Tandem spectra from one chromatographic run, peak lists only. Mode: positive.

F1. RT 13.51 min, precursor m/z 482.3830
{"peak_list": {"89.0558": 12, "103.0477": 12, "157.0645": 8, "315.1587": 10, "315.1733": 7, "401.9655": 6, "441.2975": 100, "441.3226": 15, "442.3044": 33, "443.3142": 7}}

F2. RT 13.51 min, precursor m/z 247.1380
{"peak_list": {"59.0480": 7, "124.0865": 100, "141.0108": 29, "148.0869": 10, "149.0927": 10, "161.0652": 6, "161.0977": 7, "207.0271": 9, "229.0649": 6, "232.1106": 9}}

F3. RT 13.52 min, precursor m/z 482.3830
{"peak_list": {"133.0798": 6, "133.0879": 8, "283.1736": 17, "284.1812": 6, "315.1515": 5, "328.1409": 6, "441.2970": 100, "442.2984": 21, "442.3141": 25, "447.2881": 6}}

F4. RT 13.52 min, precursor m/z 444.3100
{"peak_list": {"73.0501": 66, "111.1213": 23, "173.1148": 25, "264.0791": 36, "324.9763": 22, "341.0146": 87, "378.4209": 17, "403.2979": 24, "426.2878": 17, "444.3116": 100}}

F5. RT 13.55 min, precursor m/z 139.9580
{"peak_list": {"69.0356": 6, "80.9675": 5, "80.9747": 22, "80.9812": 15, "96.0407": 8, "98.9880": 14, "100.0712": 27, "100.0780": 100}}

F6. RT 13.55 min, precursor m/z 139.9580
{"peak_list": {"58.0275": 7, "69.0325": 4, "80.9733": 12, "80.9777": 11, "82.0703": 11, "98.0608": 4, "98.9879": 4, "100.0765": 100, "100.0872": 23, "115.0566": 7}}

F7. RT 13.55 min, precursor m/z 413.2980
{"peak_list": {"116.1078": 79, "209.0734": 87, "221.0870": 100, "290.8315": 75, "339.1691": 75, "355.2934": 92, "377.1905": 75, "396.2641": 100}}

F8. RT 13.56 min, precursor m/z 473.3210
{"peak_list": {"127.0764": 100, "171.0076": 80, "323.2117": 72, "389.1456": 80, "446.2462": 80, "456.3604": 100}}

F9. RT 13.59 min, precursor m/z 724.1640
{"peak_list": {"139.0763": 36, "351.2242": 36, "438.2869": 54, "439.8058": 100, "553.8853": 78, "554.3592": 45, "574.8915": 40, "612.4155": 57, "625.1703": 58, "690.4669": 37}}

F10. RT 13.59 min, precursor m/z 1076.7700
{"peak_list": {"113.1047": 12, "224.0636": 11, "315.2464": 11, "370.3928": 10, "670.5544": 12, "710.5078": 50, "811.7089": 16, "820.0140": 12, "971.7649": 10, "1076.7650": 100}}

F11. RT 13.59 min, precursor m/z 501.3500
{"peak_list": {"135.0740": 27, "135.0852": 100, "167.0580": 44, "277.1632": 77, "277.1743": 38, "279.0882": 27, "295.1678": 73, "359.2074": 44, "379.7775": 34, "483.3196": 39}}

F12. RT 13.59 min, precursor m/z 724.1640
{"peak_list": {"186.1232": 100, "244.1741": 56, "380.2411": 59, "409.2672": 53, "409.7849": 40, "439.2951": 45, "447.3011": 62, "467.2950": 49, "496.3255": 58, "497.3323": 82}}

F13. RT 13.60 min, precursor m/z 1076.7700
{"peak_list": {"301.2050": 89, "489.0582": 75, "525.4307": 50, "559.3535": 86, "678.5209": 94, "906.5875": 50, "971.9645": 58, "1032.7343": 100, "1056.9708": 69}}

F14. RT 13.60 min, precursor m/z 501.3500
{"peak_list": {"117.1091": 19, "133.0611": 25, "135.0829": 94, "135.0906": 23, "165.0427": 22, "183.0415": 23, "277.1660": 20, "295.1732": 100, "457.2843": 20, "501.3442": 50}}

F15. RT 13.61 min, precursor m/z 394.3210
{"peak_list": {"107.0754": 70, "122.0799": 85, "133.0860": 67, "140.0704": 76, "145.1005": 61, "219.1038": 67, "236.1616": 100, "249.1225": 67, "281.0959": 73, "349.1966": 91}}

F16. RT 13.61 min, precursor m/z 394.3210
{"peak_list": {"128.1015": 76, "141.9143": 61, "155.0930": 76, "159.1218": 61, "181.0497": 58, "196.1356": 61, "260.0583": 61, "293.1173": 100, "323.2559": 73, "377.2110": 85}}

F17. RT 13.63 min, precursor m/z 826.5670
{"peak_list": {"104.1027": 48, "105.1113": 48, "157.1339": 71, "247.0985": 57, "291.2206": 48, "463.2591": 48, "505.3477": 100, "623.4235": 57, "764.6483": 45, "793.5264": 45}}

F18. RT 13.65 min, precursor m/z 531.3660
{"peak_list": {"117.0931": 47, "217.1513": 55, "294.9473": 41, "415.7381": 100, "488.2014": 57, "490.2443": 37, "508.7848": 65, "513.1657": 37}}

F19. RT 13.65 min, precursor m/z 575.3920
{"peak_list": {"143.0810": 12, "179.1873": 43, "271.2390": 15, "299.2477": 15, "395.8152": 12, "446.3196": 12, "520.9742": 13, "533.5162": 12, "557.3423": 15, "575.3837": 100}}

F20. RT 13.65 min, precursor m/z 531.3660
{"peak_list": {"127.0720": 17, "163.1518": 19, "197.1999": 20, "229.1835": 20, "345.2558": 60, "432.2362": 17, "485.0997": 18, "487.2958": 28, "516.1572": 15, "531.3671": 100}}

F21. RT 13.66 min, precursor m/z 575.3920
{"peak_list": {"137.1275": 80, "155.0502": 76, "247.2064": 72, "288.1001": 96, "301.7160": 100, "353.2796": 72, "365.9064": 80, "531.4024": 76}}

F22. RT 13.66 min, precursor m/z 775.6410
{"peak_list": {"223.0605": 17, "281.0538": 64, "355.0695": 76, "356.0634": 26, "371.0944": 56, "371.1111": 100, "429.0913": 35, "445.1085": 14, "445.1266": 17, "504.1199": 25}}

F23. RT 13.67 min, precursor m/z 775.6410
{"peak_list": {"281.0504": 27, "297.0904": 21, "341.0176": 19, "355.0727": 73, "371.1051": 100, "429.0896": 59, "429.1025": 21, "445.1246": 25, "503.0943": 11, "503.1251": 12}}

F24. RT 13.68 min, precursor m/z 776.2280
{"peak_list": {"223.0660": 21, "281.0526": 41, "297.0827": 17, "341.0212": 18, "355.0700": 81, "356.0729": 17, "371.1017": 100, "372.1025": 22, "429.0890": 40, "445.1215": 30}}

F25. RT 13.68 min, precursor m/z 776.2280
{"peak_list": {"223.0649": 16, "281.0527": 36, "297.0836": 13, "341.0180": 15, "355.0711": 75, "356.0723": 13, "371.1021": 100, "372.1027": 15, "429.0898": 43, "445.1200": 30}}

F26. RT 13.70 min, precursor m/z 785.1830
{"peak_list": {"105.0714": 2, "146.9851": 1, "326.1943": 1, "455.2518": 2, "520.8218": 2, "548.4821": 2, "614.4644": 2, "621.9545": 1, "783.2318": 2, "785.1835": 100}}

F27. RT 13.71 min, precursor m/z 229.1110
{"peak_list": {"100.9548": 7, "107.0655": 5, "148.0898": 100, "160.0519": 5, "160.1183": 6, "172.0888": 5, "172.0959": 5, "189.1049": 4, "189.1142": 11, "199.1273": 5}}

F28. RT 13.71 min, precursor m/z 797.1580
{"peak_list": {"221.1937": 15, "342.3530": 12, "457.3368": 6, "521.5166": 6, "721.4862": 6, "779.5690": 6, "797.1561": 100}}

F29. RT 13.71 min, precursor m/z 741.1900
{"peak_list": {"127.0754": 23, "128.1511": 7, "270.9236": 8, "281.0520": 100, "341.0296": 28, "342.0119": 10, "355.0720": 32, "415.0300": 21, "429.0923": 16, "534.3293": 8}}

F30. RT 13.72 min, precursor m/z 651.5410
{"peak_list": {"99.0843": 68, "137.1308": 66, "199.1340": 55, "293.2298": 100, "341.2044": 61, "463.8466": 63, "475.7864": 68, "505.4862": 63, "561.3397": 53, "591.9330": 50}}

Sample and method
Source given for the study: cover crops
Preparation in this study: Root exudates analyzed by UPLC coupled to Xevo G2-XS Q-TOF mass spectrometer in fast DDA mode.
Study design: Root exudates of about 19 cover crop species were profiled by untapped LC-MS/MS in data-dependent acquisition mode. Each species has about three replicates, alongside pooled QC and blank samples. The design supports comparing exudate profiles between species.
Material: root exudate
Dataset: CoverCrop RootExudates LCMS/MS DDA
